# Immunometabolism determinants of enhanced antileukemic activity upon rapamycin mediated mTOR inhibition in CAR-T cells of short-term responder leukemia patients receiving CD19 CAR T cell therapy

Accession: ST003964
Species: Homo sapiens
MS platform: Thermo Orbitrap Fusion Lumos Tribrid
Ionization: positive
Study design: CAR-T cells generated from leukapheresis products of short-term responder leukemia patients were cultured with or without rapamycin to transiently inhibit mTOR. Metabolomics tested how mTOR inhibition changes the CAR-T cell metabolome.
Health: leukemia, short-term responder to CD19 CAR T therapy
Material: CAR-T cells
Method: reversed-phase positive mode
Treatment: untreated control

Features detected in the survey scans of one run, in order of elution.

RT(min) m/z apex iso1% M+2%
15.69 401.178 1.0e6 - -
15.69 417.210 9.0e5 - -
15.69 495.257 7.9e5 - -
15.69 340.197 7.5e5 - -
15.69 550.323 7.2e5 - -
15.69 413.178 7.0e5 - -
15.69 445.241 7.0e5 - -
15.69 235.169 6.7e5 - -
15.69 243.123 6.7e5 - -
15.69 539.284 6.3e5 - -
15.69 489.231 6.2e5 - -
15.69 1075.302 6.1e5 - -
15.69 481.279 6.0e5 - -
15.69 532.312 5.7e5 - -
15.70 450.270 1.5e6 - -
15.70 478.301 1.4e6 - -
15.70 460.291 1.1e6 - -
15.70 461.361 1.1e6 - -
15.70 424.254 1.0e6 - -
15.70 480.426 9.5e5 - -
15.70 345.152 9.3e5 - -
15.70 522.327 9.2e5 - -
15.70 506.332 8.7e5 - -
15.70 467.263 8.3e5 - -
15.70 439.194 7.8e5 - -
15.70 464.249 7.2e5 - -
15.70 488.322 7.1e5 - -
15.70 429.210 7.1e5 - -
15.70 426.233 6.7e5 - -
15.70 409.184 6.6e5 - -
15.70 456.280 5.3e5 - -
15.71 476.286 1.5e6 - -
15.71 436.400 1.4e6 - -
15.71 456.405 1.1e6 - -
15.71 484.436 9.8e5 - -
15.71 181.086 7.9e5 - -
15.71 451.378 7.8e5 - -
15.71 478.265 5.7e5 - -
15.71 411.237 5.0e5 - -
15.72 354.337 2.0e6 - -
15.72 360.202 1.4e6 - -
15.72 336.326 1.1e6 - -
15.72 391.342 1.1e6 - -
15.72 520.312 8.3e5 - -
15.72 413.324 7.9e5 - -
15.72 534.327 7.9e5 - -
15.72 225.149 6.2e5 - -
15.72 393.373 5.5e5 - -
15.73 131.070 9.0e5 - -
15.73 698.498 7.4e5 - -
15.73 113.017 7.0e5 - -
15.73 354.285 6.0e5 - -
15.74 122.101 1.4e6 - -
15.74 364.342 1.4e6 - -
15.74 681.479 8.9e5 - -
15.75 394.244 1.5e6 - -
15.75 253.180 1.4e6 - -
15.75 209.117 1.3e6 - -
15.75 224.063 1.0e6 - -
15.75 286.201 7.7e5 - -
15.75 307.152 7.5e5 - -
15.75 158.154 6.0e5 - -
15.76 429.089 1.5e6 - -
15.76 503.108 1.5e6 - -
15.76 281.051 1.4e6 - -
15.76 322.078 1.4e6 - -
15.76 308.026 1.1e6 - -
15.76 391.357 8.8e5 - -
15.76 225.061 8.4e5 - -
15.76 347.226 8.0e5 - -
15.76 488.286 7.1e5 - -
15.76 554.478 7.0e5 - -
15.76 192.102 6.1e5 - -
15.77 406.244 1.8e6 - -
15.77 102.128 1.4e6 - -
15.77 373.081 1.3e6 - -
15.77 853.233 1.1e6 83 -
15.77 465.394 8.1e5 - -
15.77 215.128 7.9e5 - -
15.77 109.065 7.4e5 - -
15.77 375.095 6.6e5 - -
15.77 524.307 6.2e5 - -
15.77 430.316 6.2e5 - -
15.77 313.238 5.2e5 - -
15.77 365.343 4.9e5 - -
15.78 348.202 2.0e6 - -
15.78 462.306 1.3e6 - -
15.78 135.117 1.1e6 - -
15.78 439.271 5.9e5 - -
15.78 283.190 5.8e5 - -
15.79 311.222 5.8e5 - -
15.79 510.291 8.2e5 - -
15.79 442.389 6.6e5 - -
15.79 726.485 6.6e5 - -
15.79 407.352 6.3e5 - -
15.79 343.211 6.2e5 - -
15.79 194.118 5.7e5 - -
15.79 279.232 5.4e5 - -
15.80 378.212 1.8e6 - -
15.80 304.176 1.5e6 - -
15.80 388.233 1.3e6 - -
15.80 251.164 1.2e6 - -
15.80 462.270 1.1e6 - -
15.80 315.180 7.8e5 - -
15.80 482.422 7.0e5 - -
15.80 149.132 6.5e5 - -
15.80 223.169 6.4e5 - -
15.80 411.276 5.8e5 - -
15.80 445.241 5.3e5 - -
15.81 494.296 1.5e6 - -
15.81 930.606 1.1e6 - -
15.81 276.181 8.5e5 - -
15.81 363.220 5.9e5 - -
15.81 446.239 5.8e5 - -
15.81 453.247 5.6e5 - -
15.81 718.539 5.4e5 - -
15.82 466.301 1.5e6 - -
15.82 400.269 6.5e5 - -
15.82 356.207 6.4e5 - -
15.82 335.222 4.9e5 - -
15.83 191.107 6.1e5 - -
15.83 154.086 4.9e5 - -
15.84 393.373 1.5e6 - -
15.84 316.212 1.4e6 - -
15.84 402.249 1.3e6 - -
15.84 376.269 8.8e5 - -
15.84 436.291 5.2e5 - -
15.84 449.292 4.9e5 - -
15.84 138.995 4.5e5 - -
15.85 265.180 4.9e5 - -
15.86 300.181 1.3e6 - -
15.86 292.176 9.5e5 - -
15.86 332.243 7.8e5 - -
15.86 433.366 7.7e5 - -
15.86 351.326 6.4e5 - -
15.86 330.161 6.3e5 - -
15.86 151.148 5.7e5 - -
15.86 463.415 5.4e5 - -
15.86 584.525 4.4e5 - -
15.87 365.235 1.2e6 - -
15.87 450.306 7.9e5 - -
15.87 446.311 7.9e5 - -
15.87 355.211 7.8e5 - -
15.87 682.562 7.1e5 - -
15.87 221.117 5.6e5 - -
15.87 502.337 4.2e5 - -
15.89 288.181 1.6e6 - -
15.89 163.112 1.0e6 - -
15.89 239.164 9.8e5 - -
15.89 406.280 9.0e5 - -
15.89 205.122 7.6e5 - -
15.89 478.265 5.7e5 - -
15.89 137.133 4.6e5 - -
15.89 318.228 1.2e6 - -
15.89 262.165 9.8e5 - -
15.89 271.190 6.3e5 - -
15.89 250.144 5.6e5 - -
15.89 226.180 5.4e5 - -
15.89 311.295 4.6e5 - -
15.89 313.237 4.4e5 - -
15.89 165.127 4.3e5 - -
15.90 390.249 1.9e6 - -
15.90 290.196 9.9e5 - -
15.90 444.405 9.8e5 - -
15.90 700.572 9.7e5 - -
15.90 952.301 8.4e5 95 86
15.90 405.267 6.8e5 - -
15.90 228.196 6.6e5 - -
15.90 479.409 6.6e5 - -
15.90 528.462 6.5e5 - -
15.90 161.132 6.5e5 - -
15.90 244.191 6.4e5 - -
15.90 340.357 6.3e5 - -
15.90 630.193 5.6e5 - -
15.90 136.022 5.3e5 - -
15.90 532.312 5.1e5 - -
15.90 166.086 4.4e5 - -
15.90 594.348 4.3e5 - -
15.90 476.322 3.9e5 - -
15.91 418.280 1.1e6 - -
15.91 427.397 8.1e5 - -
15.91 147.117 7.7e5 - -
15.91 421.261 5.7e5 - -
15.91 423.276 5.7e5 - -
15.91 629.195 5.7e5 - -
15.91 277.180 5.1e5 - -
15.92 348.238 1.9e6 - -
15.92 454.426 1.2e6 - -
15.92 374.290 6.2e5 - -
15.92 420.224 5.5e5 - -
15.92 197.154 5.0e5 - -
15.92 108.081 4.5e5 - -
15.93 149.082 1.1e6 - -
15.94 393.267 6.7e5 - -
15.94 179.143 6.3e5 - -
15.94 342.227 5.0e5 - -
15.94 758.569 4.7e5 - -
15.95 122.100 1.8e6 - -
15.95 504.320 1.1e6 - -
15.95 338.217 8.2e5 - -
